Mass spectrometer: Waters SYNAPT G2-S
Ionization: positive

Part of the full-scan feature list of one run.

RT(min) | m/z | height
0.43 | 375.850 | 3.1e2
0.70 | 125.071 | 2.4e3
0.70 | 110.072 | 2.3e3
0.76 | 332.095 | 1.4e3
0.76 | 114.092 | 1.4e3
0.76 | 156.102 | 7.4e2
0.76 | 241.031 | 6.4e2
0.76 | 225.087 | 3.2e2
0.84 | 164.071 | 2.3e3
0.84 | 204.087 | 2.1e3
0.84 | 142.939 | 2.0e3
0.84 | 187.108 | 1.5e3
0.84 | 126.056 | 1.4e3
0.84 | 423.148 | 9.9e2
0.84 | 128.071 | 7.3e2
0.84 | 186.113 | 6.2e2
0.84 | 183.077 | 6.0e2
0.84 | 124.040 | 5.8e2
0.90 | 437.971 | 2.2e3
0.90 | 328.958 | 1.8e3
0.90 | 160.097 | 1.8e3
0.90 | 258.981 | 1.3e3
0.90 | 154.087 | 1.1e3
0.90 | 341.027 | 1.0e3
0.90 | 154.061 | 9.9e2
0.90 | 223.938 | 9.7e2
0.90 | 173.962 | 8.8e2
0.90 | 299.933 | 8.6e2
0.98 | 231.145 | 2.2e3
0.98 | 112.051 | 1.7e3
0.98 | 124.051 | 1.3e3
0.98 | 128.044 | 9.0e2
0.98 | 308.086 | 7.2e2
0.98 | 186.992 | 6.8e2
1.04 | 184.109 | 2.4e3
1.04 | 353.083 | 2.3e3
1.04 | 147.045 | 2.2e3
1.04 | 383.095 | 2.2e3
1.04 | 172.097 | 2.1e3
1.04 | 230.114 | 1.9e3
1.04 | 235.080 | 1.5e3
1.04 | 137.060 | 1.1e3
1.04 | 124.992 | 1.0e3
1.04 | 366.040 | 9.6e2
1.04 | 195.112 | 6.2e2
1.04 | 191.032 | 5.2e2
1.10 | 384.186 | 2.2e3
1.10 | 230.102 | 2.2e3
1.10 | 269.111 | 1.9e3
1.10 | 184.097 | 1.2e3
1.10 | 170.042 | 1.1e3
1.10 | 136.063 | 1.1e3
1.10 | 227.140 | 9.8e2
1.10 | 200.128 | 7.8e2
1.10 | 269.161 | 6.0e2
1.10 | 213.098 | 5.9e2
1.10 | 186.150 | 5.0e2
1.10 | 226.106 | 4.4e2
1.10 | 181.011 | 3.8e2
1.18 | 288.122 | 2.0e3
1.18 | 121.065 | 1.7e3
1.18 | 274.103 | 1.6e3
1.18 | 163.087 | 1.6e3
1.18 | 261.094 | 1.4e3
1.18 | 229.032 | 1.3e3
1.18 | 119.017 | 1.3e3
1.18 | 310.100 | 1.3e3
1.18 | 213.124 | 1.1e3
1.18 | 228.085 | 9.2e2
1.18 | 273.977 | 8.9e2
1.18 | 281.074 | 7.5e2
1.18 | 408.125 | 7.2e2
1.18 | 313.083 | 6.8e2
1.18 | 339.091 | 6.5e2
1.18 | 152.057 | 6.2e2
1.18 | 215.973 | 5.6e2
1.18 | 369.075 | 3.8e2
1.18 | 321.080 | 2.8e2
1.23 | 169.097 | 2.0e3
1.23 | 253.116 | 1.5e3
1.23 | 267.078 | 1.5e3
1.23 | 219.084 | 1.4e3
1.23 | 213.088 | 1.4e3
1.23 | 167.082 | 1.3e3
1.23 | 182.997 | 1.1e3
1.23 | 149.071 | 1.0e3
1.23 | 297.056 | 6.6e2
1.23 | 215.088 | 5.6e2
1.23 | 110.010 | 4.5e2
1.23 | 153.911 | 3.8e2
1.31 | 143.035 | 2.2e3
1.31 | 185.093 | 1.5e3
1.31 | 164.930 | 6.9e2
1.31 | 406.096 | 6.2e2
1.31 | 176.129 | 5.2e2
1.31 | 159.957 | 4.5e2
1.37 | 167.032 | 2.4e3
1.37 | 199.058 | 1.5e3
1.37 | 359.036 | 1.3e3
1.37 | 185.042 | 1.1e3
1.37 | 166.123 | 8.4e2
1.37 | 117.935 | 4.2e2
1.45 | 140.082 | 1.9e3
1.45 | 159.066 | 1.6e3
1.45 | 189.043 | 1.4e3
1.45 | 108.045 | 1.3e3
1.45 | 197.077 | 5.7e2
1.45 | 115.967 | 4.0e2
1.51 | 190.933 | 1.0e3
1.51 | 191.941 | 5.2e2
1.51 | 151.922 | 5.0e2
1.56 | 279.094 | 1.9e3
1.56 | 195.912 | 1.8e3
1.56 | 113.964 | 1.4e3
1.56 | 250.959 | 1.3e3
1.56 | 137.988 | 1.2e3
1.56 | 209.042 | 1.0e3
1.56 | 322.039 | 9.8e2
1.56 | 413.265 | 7.8e2
1.56 | 112.957 | 6.9e2
1.56 | 130.967 | 5.9e2
1.56 | 167.917 | 5.0e2
1.56 | 208.944 | 4.9e2
1.64 | 122.025 | 1.7e3
1.70 | 198.074 | 2.0e3
1.70 | 132.066 | 1.4e3
1.84 | 140.071 | 2.4e3
1.84 | 335.115 | 2.3e3
1.84 | 224.128 | 2.1e3
1.84 | 297.094 | 1.7e3
1.84 | 210.075 | 1.7e3
1.84 | 193.099 | 1.6e3
1.84 | 162.092 | 1.5e3
1.92 | 440.154 | 2.2e3
1.92 | 183.065 | 1.8e3
1.92 | 351.107 | 1.7e3
1.92 | 239.139 | 1.4e3
1.98 | 216.102 | 2.3e3
1.98 | 299.109 | 2.3e3
1.98 | 141.055 | 2.3e3
1.98 | 267.083 | 2.2e3
1.98 | 234.113 | 2.0e3
1.98 | 236.128 | 2.0e3
1.98 | 208.134 | 1.8e3
1.98 | 410.145 | 1.8e3
1.98 | 411.089 | 1.6e3
1.98 | 230.117 | 1.4e3
1.98 | 496.150 | 1.1e3
2.04 | 289.125 | 2.2e3
2.04 | 306.134 | 2.1e3
2.04 | 169.086 | 2.0e3
2.04 | 199.095 | 1.9e3
2.04 | 427.121 | 1.9e3
2.04 | 264.123 | 1.8e3
2.04 | 218.118 | 1.7e3
2.04 | 182.118 | 1.6e3
2.04 | 438.138 | 1.6e3
2.04 | 288.122 | 1.5e3
2.04 | 396.128 | 1.5e3
2.12 | 443.152 | 2.2e3
2.12 | 378.082 | 2.2e3
2.12 | 211.096 | 2.1e3
2.12 | 189.054 | 2.1e3
2.12 | 246.113 | 1.8e3
2.12 | 135.081 | 1.7e3
2.12 | 121.065 | 1.7e3
2.12 | 394.111 | 1.5e3
2.12 | 265.069 | 1.4e3
2.18 | 119.050 | 1.8e3
2.18 | 139.076 | 1.8e3
2.18 | 441.139 | 1.7e3
2.18 | 105.071 | 1.6e3
2.26 | 450.137 | 1.7e3
2.40 | 328.117 | 1.7e3
2.40 | 182.059 | 1.6e3
2.40 | 431.095 | 1.3e3
2.40 | 137.097 | 1.1e3
2.46 | 367.137 | 2.1e3
2.46 | 203.070 | 2.0e3
2.46 | 449.104 | 1.8e3
2.46 | 253.106 | 1.6e3
2.46 | 323.110 | 1.5e3
2.46 | 268.119 | 1.2e3
2.46 | 218.083 | 1.2e3
2.46 | 462.138 | 8.0e2
2.52 | 419.094 | 2.2e3
2.52 | 263.090 | 2.1e3
2.52 | 453.136 | 1.4e3
2.52 | 273.075 | 1.3e3
2.52 | 217.086 | 1.1e3
2.52 | 351.141 | 1.0e3
2.52 | 177.091 | 9.6e2
2.52 | 477.137 | 9.5e2
2.60 | 157.086 | 2.1e3
2.60 | 277.106 | 1.9e3
2.60 | 131.086 | 1.6e3
2.60 | 297.129 | 1.3e3
2.60 | 439.159 | 1.0e3
2.60 | 304.117 | 9.6e2
2.60 | 277.143 | 8.2e2
